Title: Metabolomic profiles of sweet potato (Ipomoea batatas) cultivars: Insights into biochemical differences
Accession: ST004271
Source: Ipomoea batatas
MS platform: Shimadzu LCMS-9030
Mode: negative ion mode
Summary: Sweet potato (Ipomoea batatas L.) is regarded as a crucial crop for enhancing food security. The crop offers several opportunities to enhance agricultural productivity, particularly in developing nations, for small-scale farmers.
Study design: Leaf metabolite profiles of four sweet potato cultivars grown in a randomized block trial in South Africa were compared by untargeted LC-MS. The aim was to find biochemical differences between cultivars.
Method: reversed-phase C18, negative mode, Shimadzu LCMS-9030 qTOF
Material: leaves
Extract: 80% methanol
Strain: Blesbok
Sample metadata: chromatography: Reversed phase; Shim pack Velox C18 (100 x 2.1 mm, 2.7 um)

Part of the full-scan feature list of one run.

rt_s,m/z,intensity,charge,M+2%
237,353.0040,3.4e3,-,-
237,487.1258,1.9e3,-,-
237,193.1480,1.7e3,-,-
237,285.0402,1.5e3,-,-
237,717.1487,1.4e3,-,-
237,869.2517,9.4e2,-,-
237,887.2428,2.0e3,-,-
237,465.1452,1.8e3,-,-
237,779.1889,1.5e3,1,-
237,417.1775,1.2e3,-,-
237,483.1378,1.0e3,-,-
237,512.0971,1.0e3,-,-
237,593.1524,9.6e2,-,-
237,875.2072,9.0e2,-,-
237,442.1478,2.8e3,-,-
237,871.2216,1.3e3,-,-
237,476.2229,9.8e2,-,-
237,307.1061,9.6e2,-,-
237,425.1465,9.2e2,-,-
237,467.1133,3.3e3,1,-
237,957.2743,1.8e3,1,29
237,449.1026,1.8e3,-,-
237,515.7008,1.6e3,-,-
237,865.1832,1.1e3,-,-
237,604.1627,1.1e3,-,-
237,337.1506,1.0e3,-,-
237,715.2262,1.0e3,-,-
237,263.0595,9.9e2,-,-
237,970.2072,9.6e2,-,-
238,692.1718,3.1e3,-,-
238,542.1316,3.1e3,1,-
238,839.2051,1.4e3,-,-
238,539.2344,1.2e3,-,-
238,635.2001,1.1e3,-,-
238,625.1217,2.8e3,1,-
238,461.1101,2.6e3,1,-
238,723.1829,1.9e3,-,-
238,373.1499,1.6e3,-,-
238,983.2362,1.1e3,-,-
238,563.1774,1.1e3,-,-
238,693.2789,3.1e3,1,-
238,969.2060,2.3e3,-,-
238,497.1115,1.5e3,-,-
238,527.2140,1.4e3,-,-
238,473.2045,9.7e2,-,-
238,515.3324,9.2e2,-,-
238,571.1815,9.2e2,-,-
238,133.0291,2.8e3,-,-
238,515.8041,1.9e3,-,-
238,498.1411,1.7e3,-,-
238,134.0365,1.3e3,-,-
238,515.8680,1.3e3,-,-
238,694.1062,1.0e3,-,-
239,387.1101,2.2e3,1,-
239,525.1072,1.2e3,-,-
239,161.0242,3.2e3,1,-
239,515.7335,1.6e3,-,-
239,443.1452,1.4e3,-,-
239,516.0811,1.3e3,-,-
239,477.2344,1.3e3,-,-
239,463.2186,1.3e3,-,-
239,507.1525,1.1e3,-,-
239,583.2062,9.3e2,-,-
239,453.0727,2.5e3,-,-
239,911.1371,2.2e3,1,-
239,646.1730,1.7e3,1,-
239,515.2525,1.5e3,-,-
239,771.1799,1.0e3,-,-
239,559.1468,2.8e3,1,-
239,407.1931,2.4e3,-,-
239,306.1001,1.7e3,-,-
239,500.1290,1.7e3,-,-
239,539.1050,1.6e3,-,-
239,515.3837,1.1e3,-,-
239,675.1351,9.9e2,-,-
239,558.1277,9.6e2,-,-
239,515.6200,2.7e3,-,-
239,573.1666,2.1e3,-,-
239,851.1641,1.6e3,-,-
239,669.1842,1.6e3,-,-
239,549.3334,1.2e3,-,-
239,527.0507,9.5e2,-,-
240,385.1050,2.2e3,-,-
240,515.3508,1.8e3,-,-
240,629.1924,1.7e3,-,-
240,514.9981,1.5e3,-,-
240,415.1537,1.3e3,-,-
240,478.1080,1.3e3,-,-
240,475.2195,3.2e3,-,-
240,612.1822,1.8e3,-,-
240,533.0951,1.6e3,1,-
240,824.2202,1.5e3,-,-
240,516.0335,1.4e3,-,-
240,493.1758,1.0e3,-,-
240,861.2398,9.0e2,-,-
240,509.1681,2.6e3,-,-
240,693.1027,2.6e3,-,-
240,671.2022,2.4e3,-,-
240,303.0910,2.0e3,-,-
240,739.1364,1.4e3,-,-
240,681.1846,1.2e3,-,-
240,516.0074,1.2e3,-,-
240,377.1823,2.3e3,-,-
240,514.6145,1.6e3,-,-
240,695.2889,1.2e3,-,-
240,711.1921,1.2e3,-,-
240,513.2049,1.2e3,-,-
240,449.1482,1.1e3,-,-
240,671.2749,1.1e3,-,-
240,655.2067,9.3e2,-,-
241,489.1049,3.3e3,1,-
241,743.2782,1.7e3,-,-
241,484.1550,1.5e3,1,-
241,516.3096,1.2e3,-,-
241,525.1624,1.1e3,-,-
241,511.1758,9.7e2,-,-
241,345.1095,2.7e3,1,-
241,739.2283,1.8e3,-,-
241,515.3626,1.4e3,-,-
241,515.8969,1.3e3,-,-
241,691.1307,9.2e2,-,-
241,513.1050,3.0e3,-,-
241,515.0085,1.8e3,-,-
241,699.1344,1.0e3,-,-
241,671.2550,1.0e3,-,-
241,713.2086,9.4e2,-,-
241,535.1862,9.1e2,-,-
241,679.2626,2.6e3,-,-
241,495.1915,2.2e3,-,-
241,349.1508,2.1e3,-,-
241,579.1365,2.0e3,-,-
241,869.2232,1.7e3,-,-
241,616.1624,1.4e3,-,-
241,635.2745,1.2e3,-,-
241,591.1742,9.8e2,-,-
241,847.2529,9.4e2,-,-
242,515.2810,3.4e3,-,-
242,497.3357,3.3e3,1,-
242,515.6250,2.9e3,-,-
242,825.2276,1.2e3,-,-
242,820.1936,1.0e3,-,-
242,599.2230,9.0e2,-,-
242,701.1319,2.2e3,1,-
242,515.7225,1.4e3,-,-
242,613.1899,9.4e2,-,-
242,531.1469,9.1e2,-,-
242,549.1657,3.3e3,-,-
242,431.1367,3.0e3,-,-
242,787.1576,2.5e3,-,-
242,452.1396,1.9e3,-,-
242,995.2325,1.6e3,-,-
242,516.0302,1.2e3,-,-
242,393.1770,1.0e3,-,-
242,329.1148,1.0e3,-,-
242,439.1621,3.0e3,-,-
242,509.2064,1.7e3,-,-
242,552.2168,1.6e3,-,-
242,451.2143,1.5e3,-,-
242,453.1423,1.4e3,-,-
242,307.0853,1.0e3,-,-
242,675.1365,9.2e2,-,-
242,513.2008,9.2e2,-,-
242,519.2456,3.0e3,-,-
242,546.1740,1.9e3,-,-
242,677.2906,1.9e3,-,-
242,353.0114,1.7e3,-,-
242,598.2232,1.5e3,-,-
242,553.1944,1.4e3,-,-
242,508.2914,1.3e3,1,-
242,565.2388,1.0e3,-,-
242,769.4086,9.7e2,-,-
242,527.1790,9.7e2,-,-
243,841.2580,1.8e3,1,52
243,309.1016,1.7e3,-,-
243,506.2124,1.5e3,-,-
243,587.2361,1.4e3,-,-
243,903.4478,1.2e3,-,-
243,680.2655,1.1e3,-,-
243,515.9247,1.0e3,-,-
243,999.2869,1.0e3,-,-
243,740.2308,9.3e2,-,-
243,543.2088,9.1e2,-,-
243,281.1397,3.6e3,-,-
243,681.2212,3.2e3,1,-
243,516.2593,2.6e3,-,-
243,333.1385,2.3e3,-,-
243,849.2686,1.2e3,1,-
243,420.1163,1.2e3,-,-
243,788.1613,1.1e3,-,-
243,867.2796,1.0e3,-,-
243,610.2129,1.0e3,-,-
243,432.1406,9.7e2,-,-
243,705.1486,9.6e2,-,-
243,561.1987,9.3e2,-,-
243,440.1655,9.3e2,-,-
243,187.0973,8.9e2,-,-
243,597.3880,2.6e3,-,-
243,287.1503,2.1e3,-,-
243,553.2296,1.9e3,-,-
243,513.2159,1.9e3,-,-
